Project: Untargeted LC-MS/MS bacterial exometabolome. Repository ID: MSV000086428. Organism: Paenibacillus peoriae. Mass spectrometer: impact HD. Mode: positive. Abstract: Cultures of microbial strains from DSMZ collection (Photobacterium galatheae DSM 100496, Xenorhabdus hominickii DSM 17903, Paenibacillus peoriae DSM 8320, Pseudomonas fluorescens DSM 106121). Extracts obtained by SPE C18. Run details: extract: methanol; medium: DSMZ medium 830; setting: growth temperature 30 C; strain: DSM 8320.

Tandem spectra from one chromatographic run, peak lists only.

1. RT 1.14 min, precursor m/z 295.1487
86.0491  100,
136.0387  63,
98.9315  31,
165.0214  28,
84.0328  27,
116.9454  25,
150.9363  22,
194.9701  21,
134.9584  21,
132.9201  18,
152.9735  16,
212.9852  16,
191.9437  16,
123.0030  16,
129.0635  13,
110.0298  13,
176.9604  12,
211.0963  12,
120.0382  9,
182.0529  9,
147.0110  8,
102.0111  7

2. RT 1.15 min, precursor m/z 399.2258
399.2267  100,
197.1006  75,
158.0593  49,
175.0889  47,
127.0475  31,
155.0486  31,
116.0322  26,
86.0489  24,
129.0291  20,
70.0141  18,
187.0786  16,
110.0302  15,
129.0643  15,
198.1056  14,
120.0414  13,
115.0449  11,
188.0409  9,
157.0690  9,
225.0972  9,
319.0542  9,
189.0585  8,
86.0135  8

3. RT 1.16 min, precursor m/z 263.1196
70.0137  100,
120.0418  22,
132.0428  18,
144.0457  16,
159.0600  15,
170.0288  8,
130.0274  7,
71.0172  7,
86.0503  4,
160.0647  4,
145.0498  4,
142.0272  4,
98.9289  4,
263.1197  4,
162.9882  4,
166.0541  4,
84.0331  4,
103.0104  4,
134.9590  3,
200.9901  3,
102.9250  3,
117.0159  2

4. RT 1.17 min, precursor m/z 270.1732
211.1187  100,
183.1202  73,
98.0156  22,
270.1743  19,
141.0668  14,
212.1211  11,
138.0914  10,
166.0914  10,
86.0493  8,
184.1227  7,
253.1450  6,
113.0659  6,
110.0196  4,
99.0204  3,
84.0331  3,
70.0137  3,
225.1449  3,
210.1329  3,
155.0479  2,
84.9914  2

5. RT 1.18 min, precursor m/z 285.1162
110.0294  100,
120.0410  38,
212.0934  37,
285.1166  30,
166.0295  12,
83.0122  12,
257.1176  12,
82.0050  8,
129.0650  7,
268.0876  6,
95.0153  6,
213.0942  6,
84.0346  6,
267.1032  5,
111.0314  5,
173.0618  5,
116.0283  5,
130.0278  4,
103.0113  4,
188.0417  4,
112.0423  4,
141.0674  4

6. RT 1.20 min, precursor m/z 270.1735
211.1186  100,
183.1203  69,
98.0152  21,
270.1731  15,
141.0654  13,
166.0908  10,
138.0918  9,
212.1218  9,
184.1231  7,
113.0655  7,
86.0492  6,
253.1475  4,
110.0185  2,
84.9912  2,
84.0329  2

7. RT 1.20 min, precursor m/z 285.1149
110.0293  100,
120.0403  44,
212.0925  31,
285.1181  26,
166.0294  12,
268.0915  11,
257.1200  10,
130.0276  9,
129.0648  8,
121.0442  8,
84.0331  7,
82.0045  7,
86.0484  7,
92.9984  7,
83.0111  7,
70.0137  6,
103.0100  6,
173.0599  6,
187.0573  5,
133.0265  4,
156.0451  4,
116.0307  4

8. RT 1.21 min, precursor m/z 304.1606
245.1068  100,
217.1087  52,
120.0411  21,
304.1601  21,
200.0793  18,
246.1109  13,
175.0560  13,
98.0155  11,
86.0491  9,
91.0080  9,
116.0305  9,
110.0285  8,
129.0646  7,
84.0320  7,
218.1113  7,
172.0818  5,
287.1288  4,
70.0117  4,
130.0471  4,
128.0687  3,
201.0853  3,
147.0783  3

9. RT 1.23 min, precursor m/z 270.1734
211.1184  100,
183.1205  65,
98.0156  25,
270.1736  18,
141.0666  16,
166.0923  11,
212.1220  10,
138.0913  8,
86.0497  8,
184.1238  8,
113.0653  8,
110.0191  4,
253.1450  4,
84.0336  4,
148.9364  2,
129.0633  2,
70.0129  2,
112.9927  2

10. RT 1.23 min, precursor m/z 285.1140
110.0297  100,
120.0409  54,
212.0927  36,
285.1166  28,
257.1204  16,
83.0130  9,
82.0037  9,
268.0912  7,
166.0295  7,
129.0657  7,
84.0327  6,
121.0449  6,
141.0685  6,
173.0594  5,
80.9962  5,
103.0110  5,
111.0315  5,
213.0953  5,
240.0905  5,
224.0932  5,
109.0209  5,
130.0286  4

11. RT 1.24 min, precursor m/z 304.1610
245.1071  100,
217.1087  45,
304.1614  20,
120.0405  20,
200.0804  19,
98.0159  16,
175.0569  16,
246.1115  13,
91.0087  9,
172.0811  7,
218.1114  7,
129.0648  7,
287.1336  5,
86.0509  5,
84.0335  5,
130.0277  4,
116.0309  4,
130.0496  4,
244.1207  3,
201.0820  3,
121.0445  3,
259.1351  3

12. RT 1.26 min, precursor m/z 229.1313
116.0300  100,
86.0492  38,
70.0134  30,
72.0291  10,
117.0338  6,
84.0338  3,
110.0292  2

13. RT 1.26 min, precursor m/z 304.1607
245.1064  100,
217.1086  54,
304.1607  20,
200.0799  18,
98.0157  17,
246.1103  16,
120.0402  16,
175.0569  15,
172.0803  11,
91.0085  10,
218.1110  8,
287.1323  7,
86.0496  6,
129.0640  5,
116.0300  4,
130.0279  4,
244.1219  3,
147.0558  3,
110.0287  3,
84.0322  2,
247.1123  2,
203.0558  2

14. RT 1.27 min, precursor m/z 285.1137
110.0291  100,
120.0407  32,
212.0924  30,
285.1178  29,
82.0045  10,
166.0309  7,
129.0641  6,
121.0439  6,
257.1176  6,
130.0267  6,
173.0616  5,
83.0130  5,
111.0314  5,
80.9969  4,
103.0109  4,
70.0132  4,
95.0174  4,
121.0006  4,
116.0292  4,
175.0927  4,
188.0403  4,
268.0880  4

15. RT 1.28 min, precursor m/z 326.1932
213.0991  100,
116.0301  33,
70.0129  32,
130.0267  14,
110.0292  14,
129.0630  12,
86.0481  12,
214.1030  11,
84.0322  10,
195.0610  10,
243.0231  10,
183.1212  9,
120.0433  9,
136.0359  9,
150.9359  8,
98.9325  8,
175.0891  8,
324.1314  6,
112.0452  5,
134.9573  5,
98.0159  5,
158.0593  5

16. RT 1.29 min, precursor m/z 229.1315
116.0301  100,
86.0490  51,
70.0135  31,
72.0295  7,
117.0339  4,
141.0662  4,
87.0527  3,
113.0684  3

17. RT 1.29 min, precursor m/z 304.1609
245.1068  100,
217.1089  48,
200.0803  23,
120.0405  17,
304.1604  16,
98.0151  16,
246.1104  13,
91.0082  11,
172.0811  10,
218.1123  9,
175.0549  9,
86.0484  6,
129.0643  4,
130.0268  4,
287.1352  4,
147.0559  4,
176.0584  4,
244.1233  3,
170.0659  3,
136.0373  3,
203.0552  3,
154.0393  3

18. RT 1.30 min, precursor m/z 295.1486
136.0392  100,
86.0492  93,
165.0228  35,
150.9339  34,
98.9309  28,
194.9722  23,
120.0410  23,
119.0090  20,
182.0537  19,
176.9599  19,
116.9462  19,
123.0068  16,
110.0294  15,
191.9429  15,
147.0089  14,
84.0329  12,
132.9193  12,
137.0392  12,
130.0282  11,
134.9594  9,
70.0134  9,
212.9868  9

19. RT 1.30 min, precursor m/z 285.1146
110.0294  100,
120.0406  56,
212.0932  35,
285.1170  33,
129.0646  11,
86.0483  11,
116.0311  10,
84.0320  9,
141.0667  9,
173.0612  8,
257.1189  8,
111.0312  7,
95.0176  7,
268.0907  7,
70.0136  6,
213.0994  6,
166.0338  6,
83.0121  5,
136.0414  5,
98.9314  5,
121.0453  5,
82.0042  4

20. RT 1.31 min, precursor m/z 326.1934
213.0982  100,
116.0295  29,
70.0141  21,
98.9306  18,
116.9452  16,
167.0595  15,
86.0498  15,
130.0277  14,
110.0316  13,
243.0206  12,
214.1019  11,
261.0349  10,
303.0541  10,
129.0650  10,
195.0631  9,
183.1196  8,
279.0508  8,
84.0335  8,
120.0420  7,
211.1183  7,
305.0889  7,
98.0143  7

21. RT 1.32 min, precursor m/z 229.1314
116.0304  100,
86.0491  46,
70.0138  41,
72.0290  6,
117.0341  3,
87.0510  2,
141.0670  2

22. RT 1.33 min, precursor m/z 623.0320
623.0317  100,
540.0030  75,
477.9830  31,
558.0152  28,
475.9889  17,
393.9600  16,
455.9808  14,
413.9669  11,
415.9632  10,
331.9397  8,
541.0051  8,
351.9485  6,
457.9761  5,
353.9432  5,
289.9237  4,
329.9422  4

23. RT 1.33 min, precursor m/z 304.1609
245.1072  100,
217.1087  60,
200.0801  22,
120.0414  18,
98.0155  17,
304.1612  15,
246.1075  15,
175.0561  14,
218.1143  7,
172.0805  7,
91.0080  6,
110.0290  6,
86.0490  6,
287.1331  6,
84.0328  5,
116.0314  4,
129.0664  4,
130.0277  4,
130.0485  3,
201.0842  3,
247.1142  3,
176.0582  3

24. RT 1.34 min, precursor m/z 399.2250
399.2255  100,
197.1006  64,
158.0595  49,
175.0883  42,
116.0302  26,
86.0486  17,
112.0443  10,
130.0598  9,
382.1977  9,
70.0132  9,
115.0450  9,
155.0491  8,
271.1585  8,
127.0479  8,
225.1016  8,
198.1007  7,
357.1979  7,
176.0930  6,
133.0583  6,
129.0270  6,
129.0643  5,
110.0303  5

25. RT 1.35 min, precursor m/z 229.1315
116.0303  100,
86.0495  52,
70.0137  40,
141.0678  5,
72.0285  4,
117.0318  4,
113.0657  2,
104.9909  2,
110.0298  2

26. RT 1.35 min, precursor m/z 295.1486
86.0491  100,
136.0392  98,
165.0224  47,
150.9336  31,
98.9314  26,
182.0518  22,
123.0068  21,
194.9715  14,
119.0082  13,
147.0095  13,
116.9457  13,
132.9197  13,
84.0332  12,
120.0407  11,
191.9442  10,
176.9625  9,
137.0399  9,
129.0651  9,
134.9595  8,
70.0137  8,
130.0488  7,
110.0296  7

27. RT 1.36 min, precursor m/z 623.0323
623.0323  100,
540.0031  83,
477.9828  32,
558.0133  30,
475.9875  17,
393.9606  15,
455.9804  14,
413.9675  11,
415.9629  10,
541.0062  10,
331.9394  9,
351.9486  7,
289.9265  6,
457.9764  5

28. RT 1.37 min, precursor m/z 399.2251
399.2253  100,
158.0597  48,
197.1013  44,
175.0890  30,
116.0307  19,
86.0492  18,
271.1556  9,
70.0136  8,
112.0459  7,
83.9971  6,
155.0484  6,
225.1019  6,
198.1040  5,
159.0632  5,
141.0319  5,
357.2101  5,
110.0280  4,
316.1072  4,
136.0372  4,
311.1918  4,
130.0580  3,
129.0286  3

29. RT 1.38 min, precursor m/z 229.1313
116.0298  100,
86.0492  44,
70.0133  30,
117.0328  6,
141.0659  4,
87.0520  3,
69.0180  2,
104.9912  2,
72.0302  2

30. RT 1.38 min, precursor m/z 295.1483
86.0491  100,
136.0391  78,
165.0222  34,
123.0042  21,
182.0535  17,
98.9312  16,
150.9359  10,
194.9703  10,
129.0633  9,
147.0097  8,
116.9473  8,
120.0409  8,
209.9586  8,
132.9212  7,
84.0318  7,
189.0470  7,
212.9874  6,
119.0104  5,
134.9596  5,
188.0408  5,
87.0517  4,
176.9638  4

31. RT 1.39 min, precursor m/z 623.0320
623.0323  100,
540.0032  71,
477.9837  30,
558.0146  26,
475.9881  15,
393.9604  12,
455.9798  12,
415.9637  9,
541.0052  9,
413.9681  8,
331.9407  6,
351.9492  5,
457.9792  5,
289.9265  4,
353.9433  3

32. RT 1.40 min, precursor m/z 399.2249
399.2250  100,
197.1017  51,
158.0592  46,
175.0885  35,
116.0302  26,
86.0488  22,
271.1581  12,
112.0456  10,
70.0133  10,
110.0284  8,
115.0452  7,
156.0790  6,
159.0631  6,
129.0643  6,
198.1063  5,
357.2008  5,
382.2028  5,
316.1029  5,
225.1001  4,
292.9735  4,
84.0320  4,
129.0249  4

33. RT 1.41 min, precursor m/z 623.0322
623.0319  100,
540.0028  88,
558.0140  31,
477.9833  31,
475.9884  18,
393.9599  16,
455.9803  15,
415.9633  13,
413.9668  12,
541.0062  11,
331.9400  8,
351.9482  5,
289.9253  5,
353.9427  4,
457.9752  4

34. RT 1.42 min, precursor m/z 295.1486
86.0492  100,
136.0376  57,
98.9297  26,
150.9346  25,
165.0243  24,
123.0046  20,
182.0514  18,
194.9741  18,
120.0413  17,
134.9582  17,
84.0327  16,
137.0406  15,
212.9842  14,
176.9570  13,
129.0671  13,
189.0463  12,
116.9452  11,
110.0285  11,
91.0084  11,
70.0133  11,
191.9439  10,
209.9537  9

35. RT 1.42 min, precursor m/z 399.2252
399.2258  100,
197.1008  79,
158.0607  51,
116.0295  46,
175.0883  43,
86.0493  22,
271.1571  15,
382.1985  13,
112.0447  13,
115.0440  12,
110.0293  10,
83.9973  10,
127.0501  9,
156.0780  9,
198.1024  8,
70.0135  8,
129.0634  8,
176.0937  5,
316.0987  5,
141.0309  5,
185.0666  5,
155.0486  5

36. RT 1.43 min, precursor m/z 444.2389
189.0592  100,
203.0767  78,
155.0477  69,
260.1048  68,
127.0469  53,
157.1008  47,
86.0494  22,
383.1850  20,
242.0911  19,
70.0134  19,
86.0129  17,
157.0641  15,
129.0644  14,
185.0632  12,
185.1002  11,
204.0829  10,
442.2369  10,
384.1864  10,
261.1045  9,
181.0672  8,
190.0592  8,
158.1021  8

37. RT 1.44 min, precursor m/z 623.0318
623.0314  100,
540.0034  83,
477.9836  31,
558.0150  30,
475.9877  17,
393.9612  17,
455.9813  15,
415.9631  13,
413.9674  11,
541.0051  9,
331.9398  8,
351.9472  7,
289.9252  6,
457.9792  6,
353.9444  4,
559.0164  4

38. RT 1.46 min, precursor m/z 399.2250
399.2252  100,
158.0600  68,
197.1017  59,
175.0881  41,
116.0307  37,
86.0492  31,
110.0296  29,
155.0488  18,
271.1585  17,
70.0139  17,
127.0478  16,
136.0394  15,
112.0446  13,
198.1030  12,
316.1010  11,
225.1002  11,
129.0627  11,
382.1943  9,
298.0894  9,
303.1174  8,
156.0767  7,
143.0447  7

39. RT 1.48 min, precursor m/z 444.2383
189.0589  100,
155.0480  79,
203.0763  72,
127.0472  63,
260.1043  51,
129.0648  35,
70.0133  31,
157.1015  31,
86.0497  30,
242.0921  25,
197.0719  14,
383.1838  13,
86.0123  11,
181.0673  11,
157.0687  11,
185.1007  11,
261.1088  9,
185.0606  9,
156.0483  9,
442.2330  9,
226.0946  8,
136.0431  8

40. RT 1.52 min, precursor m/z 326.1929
213.0983  100,
86.0496  30,
70.0133  28,
116.0309  25,
129.0652  20,
110.0308  18,
130.0292  16,
211.1192  11,
168.0807  11,
128.0689  11,
175.0892  9,
183.1212  8,
159.0641  8,
155.0561  7,
120.0414  7,
127.0481  7,
158.0602  7,
83.9975  7,
243.0228  6,
117.0324  6,
199.0791  6,
98.0198  6

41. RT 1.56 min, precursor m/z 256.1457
150.9347  100,
155.9413  81,
173.9534  78,
98.9313  72,
132.9210  60,
244.1442  49,
116.9454  48,
134.9604  33,
70.0140  29,
127.0486  27,
147.0778  27,
130.0493  26,
84.0331  22,
176.9578  22,
194.9712  20,
183.1206  19,
168.9479  19,
155.0504  14,
209.9568  13,
111.9473  12,
129.0634  12,
129.9567  11

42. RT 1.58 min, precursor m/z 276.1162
188.0420  100,
120.0411  73,
231.0893  22,
146.0260  22,
98.9302  16,
205.0716  12,
159.0589  12,
134.9599  11,
116.9451  11,
189.0459  11,
150.9346  11,
83.9965  10,
132.9207  9,
132.0431  7,
84.0344  7,
209.9563  7,
194.9882  7,
129.0641  6,
152.9723  5,
86.0483  5,
194.9708  5,
173.9532  5

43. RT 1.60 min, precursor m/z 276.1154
188.0422  100,
146.0255  72,
120.0410  64,
98.9316  23,
159.0596  21,
116.9455  15,
150.9351  14,
144.0450  13,
189.0453  13,
231.0910  10,
134.9591  9,
132.9216  8,
118.0250  8,
83.9970  8,
132.0430  8,
152.9737  7,
186.0612  6,
130.0250  5,
142.0293  5,
194.9717  4,
156.0453  4,
91.0079  4

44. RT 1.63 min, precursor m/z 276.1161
188.0421  100,
146.0251  68,
120.0404  47,
159.0584  17,
144.0458  15,
189.0452  12,
98.9308  11,
170.0286  11,
118.0256  10,
231.0901  9,
116.9455  9,
132.0435  7,
150.9346  7,
130.0270  7,
132.9205  7,
147.0293  7,
186.0625  6,
134.9605  6,
83.9963  5,
205.0699  5,
142.0296  4,
152.9729  4

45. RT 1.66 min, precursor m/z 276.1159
188.0420  100,
146.0249  68,
120.0410  39,
144.0452  24,
98.9310  15,
116.9456  14,
159.0581  13,
170.0293  13,
189.0453  11,
118.0241  9,
132.0438  9,
134.9597  9,
150.9352  7,
130.0271  7,
205.0700  6,
83.9972  5,
132.9221  5,
147.0279  5,
143.0368  5,
231.0913  4,
110.0276  4,
142.0301  3

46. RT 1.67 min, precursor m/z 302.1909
129.0645  100,
84.0335  35,
245.1058  12,
217.1099  10,
130.0671  5,
153.0688  5,
279.0503  4,
171.0820  4,
261.0356  4,
86.0499  4,
200.0782  3,
70.0125  3,
120.0424  3,
85.0358  3,
86.0125  3,
147.0785  3,
98.0136  3,
83.9962  3,
172.0804  3,
175.0546  2,
189.0931  2,
222.9981  2

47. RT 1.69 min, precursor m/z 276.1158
188.0424  100,
146.0254  54,
120.0409  31,
98.9305  26,
144.0462  22,
116.9448  20,
118.0240  14,
134.9608  13,
159.0597  13,
132.0436  12,
150.9341  12,
189.0469  11,
132.9199  10,
152.9728  8,
170.0293  8,
147.0294  7,
83.9964  6,
130.0254  6,
110.0292  5,
205.0704  4,
194.9893  4,
231.0930  4

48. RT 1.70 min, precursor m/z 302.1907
129.0642  100,
84.0332  35,
245.1074  12,
279.0493  10,
217.1089  7,
171.0843  7,
261.0367  6,
130.0674  6,
153.0672  5,
86.0483  4,
120.0412  4,
98.0162  4,
85.0356  4,
110.0284  3,
136.0373  3,
189.0947  3,
146.0236  3,
229.1328  2,
101.0653  2,
200.0790  2,
287.1317  2,
130.0482  2

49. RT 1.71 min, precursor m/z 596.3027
286.1225  100,
155.0479  88,
596.3036  62,
127.0478  61,
343.1485  38,
189.0586  34,
287.1261  20,
311.1586  13,
236.1147  12,
70.0138  11,
344.1532  10,
156.0486  9,
268.1100  9,
408.2179  8,
190.0606  7,
409.2166  7,
237.1216  6,
169.0992  6,
129.0641  5,
371.1810  4,
84.0341  4,
309.1454  4

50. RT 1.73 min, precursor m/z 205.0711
120.0414  100,
103.0108  35,
91.0078  34,
181.0005  24,
114.0012  20,
138.9833  19,
132.0433  15,
162.9871  14,
118.9790  14,
105.0269  13,
140.9782  12,
118.0256  9,
117.0194  9,
130.0274  9,
160.9704  8,
120.9673  8,
121.0425  8,
131.0104  7,
120.9369  7,
104.0180  7,
102.9230  7,
84.0325  7

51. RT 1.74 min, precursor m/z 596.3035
286.1226  100,
155.0487  78,
596.3045  73,
189.0595  62,
127.0480  51,
343.1474  51,
287.1235  21,
408.2136  16,
380.2194  11,
244.1067  11,
344.1555  10,
311.1614  9,
254.1252  8,
169.1015  8,
156.0482  8,
312.1543  7,
120.0425  7,
226.1290  7,
283.1516  7,
236.1153  6,
268.1129  6,
70.0147  6

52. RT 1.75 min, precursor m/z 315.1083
149.0256  100,
104.9900  31,
98.9314  16,
194.9720  13,
116.9432  11,
292.9674  9,
150.0292  9,
134.9596  8,
70.0134  8,
110.0292  8,
176.9595  7,
84.0336  6,
105.9942  5,
175.0891  5,
212.9869  5,
152.0219  4,
120.0413  4,
156.0432  4,
130.0495  4,
136.0388  4,
91.0086  4,
158.0621  4

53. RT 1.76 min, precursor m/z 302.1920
129.0646  100,
84.0326  57,
279.0475  19,
120.0407  19,
217.1095  19,
245.1064  19,
86.0502  11,
171.0851  10,
188.0434  9,
98.9310  7,
116.9450  7,
98.0169  7,
229.1307  7,
158.0594  6,
116.0317  6,
175.0885  5,
130.0695  5,
70.0135  5,
101.0645  5,
153.0665  4,
91.0080  4,
200.0806  4

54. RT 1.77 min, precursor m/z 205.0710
120.0407  100,
103.0108  36,
91.0085  28,
138.9820  21,
132.0447  20,
140.9764  20,
117.0194  17,
160.9687  17,
162.9875  17,
120.9689  11,
180.9980  11,
130.0261  11,
114.0014  11,
84.9942  11,
131.0117  10,
102.9249  10,
118.0240  9,
104.0149  9,
150.9294  8,
110.0296  8,
105.0288  7,
118.9827  6

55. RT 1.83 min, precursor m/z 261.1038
98.9309  100,
116.9452  68,
134.9603  46,
107.0071  41,
120.0413  40,
152.9736  28,
136.0389  25,
154.0395  23,
155.0470  17,
146.0253  11,
70.0137  10,
176.9750  9,
188.0425  8,
103.0103  8,
200.9899  7,
99.9358  7,
197.1008  7,
200.9518  7,
129.0639  6,
113.0313  6,
261.1045  6,
194.9885  6

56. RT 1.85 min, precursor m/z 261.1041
98.9312  100,
116.9450  99,
134.9598  58,
107.0064  58,
120.0410  46,
136.0393  38,
152.9732  30,
155.0487  23,
154.0407  20,
200.9917  15,
113.0304  15,
176.9774  13,
91.0085  11,
188.0433  10,
146.0233  10,
110.0295  9,
261.1032  9,
103.0112  8,
119.0096  8,
170.0360  7,
108.0125  7,
147.0081  7

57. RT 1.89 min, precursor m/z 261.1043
98.9312  100,
116.9460  69,
107.0067  56,
134.9586  32,
136.0387  25,
154.0387  22,
152.9737  21,
155.0485  20,
120.0405  20,
170.0372  16,
103.0093  9,
261.1040  8,
84.0336  8,
110.0293  7,
176.9781  7,
200.9883  7,
113.0290  7,
194.9899  6,
91.0073  6,
129.0627  6,
119.0086  6,
139.9662  5

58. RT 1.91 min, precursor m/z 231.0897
158.0633  100,
143.0373  52,
168.0492  27,
130.0274  18,
154.0315  12,
157.0554  12,
156.0472  12,
144.0440  11,
159.0667  9,
146.0254  7,
169.0547  6,
118.0245  4,
188.0419  3,
167.0415  3,
214.0593  3,
155.0375  2,
172.0451  2,
115.0130  2

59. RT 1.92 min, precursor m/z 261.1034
98.9313  100,
116.9443  69,
134.9590  51,
107.0067  48,
136.0381  33,
120.0410  27,
170.0367  23,
155.0475  22,
154.0397  21,
152.9742  16,
91.0081  10,
176.9754  9,
113.0289  9,
70.0135  9,
153.0314  8,
119.0086  8,
261.1058  7,
170.0650  6,
84.0332  6,
194.9896  6,
103.0113  6,
200.9887  6

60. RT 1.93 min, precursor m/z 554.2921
155.0477  100,
244.1074  85,
127.0487  81,
301.1335  65,
554.2915  48,
226.0969  27,
169.1018  19,
169.0663  18,
226.1316  16,
302.1399  16,
236.1181  15,
141.0674  14,
552.2697  14,
254.1272  13,
129.0625  11,
245.1136  11,
311.1598  11,
198.0987  10,
156.0518  10,
147.0426  8,
181.0665  8,
86.0485  7

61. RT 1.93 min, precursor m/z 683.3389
527.2426  100,
683.3350  54,
430.1871  32,
528.2458  27,
286.1219  23,
622.0277  22,
260.1033  17,
155.0470  16,
242.0919  13,
189.0574  11,
127.0490  10,
529.2452  10,
245.0947  10,
431.1879  10,
584.2625  9,
254.1302  8,
367.1853  8,
366.1265  8,
424.2146  7,
425.2162  7,
313.1712  7,
665.3316  6

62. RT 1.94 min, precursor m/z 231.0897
158.0632  100,
143.0372  46,
168.0495  31,
130.0273  17,
157.0548  14,
144.0440  13,
156.0472  13,
154.0308  12,
146.0250  10,
159.0664  8,
118.0245  6,
167.0421  5,
169.0550  5,
214.0616  3,
170.0635  3,
150.9337  3,
172.0435  2,
155.0350  2,
117.0245  2,
188.0417  2,
131.0303  2

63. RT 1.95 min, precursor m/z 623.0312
623.0315  100,
540.0024  77,
558.0137  28,
477.9834  28,
393.9611  17,
475.9865  14,
455.9796  13,
413.9676  10,
415.9639  8,
541.0046  8,
331.9393  6,
457.9788  5,
395.9547  5,
351.9472  4,
289.9259  4
